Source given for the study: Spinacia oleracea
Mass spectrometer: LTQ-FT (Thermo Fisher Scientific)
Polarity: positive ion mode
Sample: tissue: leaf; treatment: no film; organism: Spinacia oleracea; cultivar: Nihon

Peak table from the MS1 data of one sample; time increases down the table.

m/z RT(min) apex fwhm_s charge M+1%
1362.271 0.90 7.7e3 18 - -
308.001 2.13 1.4e4 35 1 15
1360.769 2.13 1.0e4 10 2 153
308.001 5.58 8.8e3 17 1 11
308.001 6.13 1.0e4 27 - -
311.996 6.17 1.4e4 8 - -
258.110 6.25 1.6e4 8 - -
540.612 6.25 1.3e4 6 3 80
614.279 6.25 1.3e4 11 - -
552.852 6.25 1.1e4 12 - -
361.134 6.28 1.7e4 7 - -
652.231 6.28 1.6e4 9 - -
380.033 6.28 1.2e4 17 - -
360.150 6.31 2.4e4 7 - -
705.187 6.31 2.4e4 9 1 25
505.177 6.31 2.3e4 13 - -
885.251 6.31 2.1e4 11 - -
289.092 6.31 1.4e4 9 - -
667.231 6.31 1.4e4 14 - -
1105.654 6.31 1.3e4 11 - -
525.122 6.31 9.6e3 7 - -
204.087 6.31 9.3e3 11 - -
355.124 6.31 8.4e3 11 - -
350.118 6.31 7.4e3 9 - -
691.061 6.34 1.8e4 14 - -
1382.076 6.34 1.6e4 17 - -
702.268 6.34 1.6e4 11 - -
394.892 6.34 1.4e4 9 - -
325.103 6.34 1.3e4 9 1 22
385.171 6.34 1.1e4 9 - -
811.273 6.34 1.1e4 7 - -
219.027 6.37 9.7e3 11 - -
327.724 6.49 2.9e4 14 - -
327.720 6.49 1.9e4 20 - -
249.207 6.49 1.1e4 13 - -
325.204 6.52 1.7e4 11 - -
327.717 6.55 1.7e4 14 - -
223.495 6.55 1.3e4 14 - -
343.123 6.55 8.7e3 14 - -
236.168 6.58 2.3e4 13 - -
273.121 6.58 2.1e4 11 - -
726.360 6.61 1.7e4 14 - -
315.129 6.64 1.5e4 5 - -
235.181 6.67 2.4e4 30 - -
394.873 6.67 1.7e4 14 - -
811.920 6.67 1.2e4 7 - -
493.118 6.69 2.6e4 9 - -
495.115 6.69 2.2e4 9 - -
352.260 6.69 1.3e4 10 - -
285.118 6.69 7.6e3 7 - -
272.134 6.72 2.8e4 7 - -
547.164 6.72 2.0e4 7 - -
249.206 6.72 8.7e3 17 - -
402.161 6.72 8.1e3 9 - -
1386.504 6.75 1.6e4 6 - -
425.266 6.78 1.2e4 26 - -
1198.417 6.81 2.6e4 15 2 87
504.193 6.81 1.4e4 10 - -
344.127 6.81 1.2e4 11 - -
384.150 6.81 9.2e3 12 - -
811.273 6.85 2.0e4 13 - -
289.092 6.85 1.5e4 11 - -
361.134 6.85 1.3e4 8 - -
342.140 6.85 8.9e3 8 - -
383.078 6.85 8.1e3 18 - -
1369.978 6.88 1.7e4 13 2 164
1105.658 6.88 1.3e4 24 - -
204.087 6.88 1.2e4 15 - -
368.565 6.88 9.8e3 21 - -
204.086 6.88 9.1e3 24 - -
705.186 6.91 1.9e4 20 1 29
829.284 6.91 1.7e4 13 - -
1108.385 6.91 1.4e4 14 2 81
614.248 6.91 1.4e4 14 - -
1279.444 6.91 1.3e4 10 2 94
1117.391 6.91 1.1e4 15 2 83
1027.859 6.91 7.4e3 10 - -
552.842 6.94 1.9e4 28 - -
1009.347 6.94 1.3e4 17 1 46
544.136 6.94 1.1e4 19 - -
684.256 6.94 9.6e3 12 - -
1047.304 6.94 9.3e3 12 1 50
1352.470 6.94 7.6e3 14 - -
1026.373 6.94 7.6e3 6 - -
1189.913 6.94 7.5e3 15 - -
1407.431 6.97 1.9e4 13 1 53
707.223 6.97 1.1e4 26 - -
382.083 7.01 1.5e4 28 - -
460.705 7.01 1.1e4 15 - -
1386.503 7.01 9.7e3 13 - -
394.898 7.01 8.7e3 11 - -
383.078 7.01 8.3e3 18 - -
425.271 7.01 8.3e3 15 - -
614.272 7.04 1.9e4 11 - -
789.770 7.04 1.7e4 11 - -
552.846 7.04 1.7e4 7 - -
502.590 7.04 1.2e4 30 - -
495.115 7.04 1.0e4 15 - -
225.061 7.04 7.9e3 20 - -
493.118 7.07 9.4e3 15 - -
981.976 7.07 9.2e3 15 - -
308.001 7.07 7.8e3 13 - -
864.321 7.10 2.5e4 17 1 34
885.250 7.10 1.8e4 17 - -
249.206 7.10 1.3e4 22 - -
1227.367 7.10 1.3e4 17 1 50
1206.438 7.10 1.1e4 19 1 58
242.087 7.13 1.4e4 15 - -
382.083 7.13 9.2e3 7 - -
605.133 7.13 8.5e3 9 - -
571.236 7.16 1.8e4 7 - -
312.131 7.16 1.6e4 5 - -
1139.656 7.16 1.4e4 18 1 73
346.161 7.16 1.2e4 7 - -
829.284 7.19 2.0e4 10 - -
238.038 7.19 1.1e4 7 - -
552.835 7.22 2.5e4 16 - -
460.696 7.22 1.8e4 28 - -
1105.643 7.22 1.6e4 20 - -
345.525 7.22 9.0e3 16 - -
325.043 7.24 2.6e4 7 - -
177.039 7.24 2.1e4 5 - -
394.871 7.24 2.0e4 10 - -
425.247 7.24 2.0e4 10 - -
460.679 7.24 1.6e4 10 - -
177.040 7.24 1.6e4 5 - -
368.547 7.24 1.5e4 10 - -
350.117 7.24 1.2e4 23 - -
323.098 7.24 9.8e3 9 - -
368.542 7.24 9.5e3 14 - -
335.074 7.24 8.2e3 7 - -
789.727 7.27 2.6e4 16 - -
552.814 7.27 2.6e4 12 - -
502.560 7.27 1.8e4 10 - -
425.241 7.27 1.6e4 7 - -
921.350 7.30 1.6e4 16 - -
395.100 7.30 1.5e4 5 - -
394.874 7.30 1.2e4 23 - -
566.158 7.30 1.1e4 7 - -
368.550 7.30 7.3e3 14 - -
691.029 7.33 1.8e4 13 - -
478.644 7.33 1.7e4 18 - -
614.251 7.33 1.7e4 45 - -
789.745 7.33 1.5e4 11 - -
552.826 7.33 1.4e4 20 - -
425.251 7.33 8.8e3 16 - -
394.863 7.33 8.2e3 18 - -
691.046 7.36 2.1e4 21 - -
649.200 7.36 2.1e4 20 2 61
502.577 7.36 1.3e4 16 - -
460.700 7.36 1.3e4 38 2 89
342.140 7.39 2.3e4 7 - -
1218.776 7.39 1.0e4 7 1 87
159.112 7.39 8.1e3 9 - -
366.285 7.42 1.7e4 9 - -
308.081 7.42 1.2e4 16 - -
460.690 7.42 9.0e3 19 - -
702.267 7.48 1.4e4 21 1 32
249.206 7.48 1.0e4 11 - -
613.160 7.51 2.3e4 28 1 30
332.134 7.51 9.8e3 10 - -
981.475 7.51 8.8e3 30 2 114
614.257 7.54 1.4e4 20 - -
691.034 7.57 1.6e4 24 - -
394.887 7.60 8.7e3 7 - -
425.263 7.60 8.3e3 14 - -
309.095 7.63 1.1e4 8 - -
350.117 7.66 1.3e4 15 - -
309.998 7.68 9.9e3 46 - -
502.564 7.68 8.6e3 12 - -
308.001 7.68 8.1e3 19 - -
1140.659 7.77 1.1e4 116 - -
263.017 7.80 1.2e4 27 - -
552.844 7.80 7.7e3 15 - -
249.206 7.85 9.6e3 19 - -
691.056 7.85 9.2e3 17 - -
307.585 7.88 7.9e3 14 - -
614.267 7.91 1.3e4 15 - -
308.001 7.91 8.5e3 9 - -
502.580 7.91 8.4e3 33 - -
309.095 7.97 1.2e4 22 - -
552.850 8.03 7.2e3 21 - -
789.785 8.06 9.5e3 9 - -
425.259 8.08 7.9e3 21 - -
1105.646 8.08 7.4e3 16 - -
552.837 8.17 9.5e3 14 - -
614.256 8.20 1.2e4 14 - -
381.080 8.20 1.1e4 25 - -
502.576 8.20 7.5e3 14 - -
350.117 8.26 1.6e4 14 - -
360.150 8.26 1.3e4 16 - -
614.244 8.34 1.0e4 16 - -
552.822 8.34 9.1e3 16 - -
308.001 8.34 7.8e3 19 - -
249.206 8.43 9.3e3 29 - -
1382.052 8.43 7.3e3 20 - -
614.276 8.46 9.2e3 9 - -
552.850 8.46 8.3e3 7 - -
307.585 8.52 1.7e4 29 - -
552.831 8.52 9.8e3 32 - -
236.184 8.52 9.2e3 11 - -
394.888 8.55 8.4e3 24 - -
551.352 8.55 8.1e3 29 1 28
540.613 8.58 2.2e4 101 3 78
691.047 8.58 1.3e4 15 - -
614.267 8.58 1.2e4 24 - -
552.840 8.58 1.0e4 18 - -
502.583 8.58 8.5e3 17 - -
425.265 8.58 7.9e3 20 - -
460.702 8.58 7.3e3 20 - -
552.849 8.68 8.5e3 11 - -
249.206 8.71 8.8e3 21 - -
789.779 8.71 8.7e3 24 - -
691.070 8.80 9.6e3 11 - -
307.585 8.83 7.5e3 13 - -
691.060 8.89 1.1e4 21 - -
614.279 8.89 1.0e4 23 - -
552.855 8.89 8.8e3 21 - -
308.001 8.89 7.8e3 43 - -
552.839 8.96 9.3e3 19 - -
394.879 8.99 7.7e3 20 - -
350.117 9.02 1.5e4 45 1 18
691.044 9.06 1.1e4 22 - -
614.262 9.06 1.0e4 14 - -
614.251 9.09 1.0e4 18 - -
552.824 9.09 8.7e3 14 - -
691.025 9.13 1.0e4 14 - -
614.243 9.13 7.5e3 14 - -
614.285 9.19 1.0e4 14 - -
249.206 9.22 7.6e3 12 1 21
785.315 9.32 9.9e3 45 1 47
236.184 9.39 8.9e3 61 - -
691.051 9.45 1.2e4 34 - -
614.271 9.45 1.2e4 40 - -
552.842 9.45 1.0e4 36 - -
789.770 9.45 9.4e3 44 - -
394.891 9.45 8.8e3 38 - -
502.587 9.45 8.1e3 12 - -
460.706 9.45 7.9e3 22 - -
425.268 9.45 7.3e3 36 - -
551.353 9.55 9.6e3 90 1 35
350.117 9.59 1.6e4 86 1 18
812.420 9.75 7.3e3 181 - -
552.833 9.89 9.3e3 22 - -
249.206 9.89 7.7e3 22 - -
394.884 9.89 7.2e3 10 - -
552.846 9.99 8.8e3 12 - -
236.184 9.99 7.5e3 21 - -
614.285 10.12 1.1e4 23 - -
614.305 10.15 8.7e3 15 - -
614.261 10.22 1.8e4 7 - -
394.888 10.22 1.3e4 11 - -
425.264 10.22 1.3e4 11 - -
150.058 10.22 1.2e4 7 - -
460.708 10.22 8.1e3 7 - -
691.055 10.24 2.3e4 37 - -
614.273 10.24 2.2e4 7 - -
552.849 10.24 1.9e4 11 - -
425.272 10.24 1.4e4 11 - -
394.896 10.24 1.2e4 13 - -
691.070 10.27 1.2e4 21 - -
789.791 10.27 8.6e3 21 - -
552.858 10.27 8.4e3 32 - -
1119.728 10.30 8.7e3 19 - -
810.889 10.33 7.4e3 190 - -
402.104 10.43 1.9e4 10 - -
394.888 10.43 7.3e3 8 - -
198.076 10.46 1.3e4 12 - -
907.433 10.50 1.0e4 41 - -
210.061 10.53 2.5e4 13 - -
198.076 10.53 1.5e4 32 1 17
614.276 10.53 1.2e4 14 - -
552.850 10.53 9.2e3 14 - -
230.990 10.56 2.3e4 13 - -
423.018 10.56 2.1e4 33 1 19
786.143 10.56 1.2e4 26 1 28
577.089 10.56 9.5e3 20 - -
385.062 10.59 2.7e4 22 - -
769.116 10.59 1.7e4 18 1 32
234.061 10.62 1.1e4 18 - -
409.020 10.62 1.1e4 35 - -
193.034 10.62 1.0e4 20 - -
193.034 10.62 9.5e3 18 - -
631.009 10.62 8.0e3 31 - -
460.703 10.62 7.8e3 14 - -
198.076 10.65 1.7e4 20 1 15
614.259 10.65 1.4e4 22 - -
691.043 10.65 1.4e4 26 - -
1382.038 10.65 8.0e3 9 - -
460.696 10.65 7.7e3 7 - -
552.831 10.68 1.1e4 10 - -
789.752 10.68 1.1e4 9 - -
425.260 10.68 8.5e3 14 - -
921.378 10.68 8.4e3 20 - -
502.577 10.68 8.3e3 10 - -
542.145 10.70 1.5e4 39 - -
801.309 10.70 9.4e3 37 1 48
502.586 10.70 8.9e3 30 - -
394.890 10.70 8.4e3 18 - -
906.932 10.73 1.8e4 43 1 28
402.088 10.80 2.1e4 31 - -
437.973 10.83 1.3e4 39 - -
193.034 10.83 8.6e3 13 - -
789.801 10.83 8.2e3 13 - -
906.431 10.86 2.1e4 45 - -
438.981 10.86 1.3e4 35 - -
234.061 10.86 1.1e4 26 - -
236.184 10.89 7.8e3 31 - -
691.052 10.92 9.1e3 10 - -
614.273 10.98 8.5e3 10 - -
789.781 10.98 8.4e3 11 - -
691.091 11.05 1.0e4 18 - -
614.299 11.05 1.0e4 18 - -
789.813 11.05 8.6e3 18 - -
350.117 11.15 1.4e4 18 1 24
551.353 11.18 1.0e4 55 1 27
691.104 11.18 9.6e3 10 - -
614.315 11.18 8.3e3 12 - -
614.307 11.22 9.3e3 16 - -
552.877 11.22 8.1e3 22 - -
236.184 11.25 7.6e3 24 - -
236.184 11.38 7.8e3 9 - -
789.774 11.41 8.3e3 13 - -
198.076 11.44 1.4e4 7 1 13
691.050 11.44 7.9e3 7 - -
198.076 11.50 2.0e4 16 1 10
198.076 11.56 2.0e4 13 1 10
236.184 11.56 8.1e3 13 - -
614.290 11.65 1.0e4 16 - -
350.117 11.71 1.9e4 25 - -
502.592 11.71 9.9e3 23 - -
325.479 11.74 8.2e3 8 - -
344.486 11.77 1.1e4 10 3 63
278.573 11.77 1.1e4 8 - -
691.060 11.90 1.3e4 23 - -
348.071 11.90 1.2e4 7 - -
394.896 11.90 9.2e3 14 - -
921.399 11.90 8.3e3 19 - -
425.274 11.90 8.3e3 25 - -
403.097 11.93 2.5e4 6 - -
614.304 11.93 2.1e4 16 - -
308.583 11.93 1.9e4 6 - -
921.434 11.93 1.4e4 21 - -
460.730 11.93 1.3e4 16 - -
1105.719 11.93 1.3e4 14 - -
502.613 11.93 1.2e4 12 - -
502.606 11.93 9.1e3 11 - -
614.282 11.95 2.4e4 25 - -
789.792 11.95 2.3e4 13 - -
552.859 11.95 2.2e4 15 - -
308.085 11.95 1.9e4 6 - -
502.600 11.95 1.8e4 15 - -
394.902 11.95 1.7e4 10 - -
425.280 11.95 1.7e4 6 - -
921.418 11.95 1.5e4 17 - -
460.716 11.95 1.4e4 10 - -
368.576 11.95 1.2e4 13 - -
344.487 11.95 1.2e4 17 - -
1119.728 12.09 1.1e4 53 - -
502.610 12.09 7.7e3 13 - -
404.924 12.29 1.6e4 12 2 37
405.174 12.29 8.6e3 11 - -
286.104 12.35 2.2e4 13 - -
691.085 12.35 1.5e4 19 - -
489.147 12.35 1.1e4 12 - -
469.354 12.35 9.6e3 29 1 36
511.178 12.35 7.3e3 8 - -
405.175 12.42 1.2e4 13 - -
460.719 12.42 8.7e3 9 - -
394.904 12.42 8.1e3 13 - -
346.055 12.45 2.5e4 9 - -
398.202 12.45 2.1e4 9 - -
789.799 12.45 1.8e4 35 - -
691.075 12.45 1.7e4 23 - -
614.290 12.45 1.5e4 23 - -
1232.793 12.45 1.3e4 11 1 65
173.128 12.45 1.2e4 15 - -
1105.710 12.45 1.2e4 9 - -
380.301 12.45 1.0e4 11 - -
410.202 12.45 7.7e3 7 - -
691.055 12.48 1.6e4 13 - -
173.128 12.48 1.3e4 13 - -
425.271 12.48 1.0e4 25 - -
1382.077 12.48 9.3e3 23 - -
394.893 12.48 9.2e3 13 - -
359.737 12.48 7.8e3 23 - -
460.707 12.48 7.8e3 17 - -
404.924 12.51 1.4e4 23 - -
552.847 12.51 1.3e4 15 - -
612.209 12.51 1.2e4 13 1 36
610.212 12.51 1.0e4 13 - -
434.214 12.54 2.1e4 13 1 19
540.613 12.57 2.5e4 23 3 84
348.071 12.57 1.7e4 11 - -
182.081 12.57 9.0e3 7 - -
1118.725 12.69 1.6e4 53 - -
182.081 12.72 2.7e4 10 1 12
696.236 12.72 1.8e4 12 1 41
223.108 12.72 1.7e4 5 - -
223.107 12.72 1.0e4 9 - -
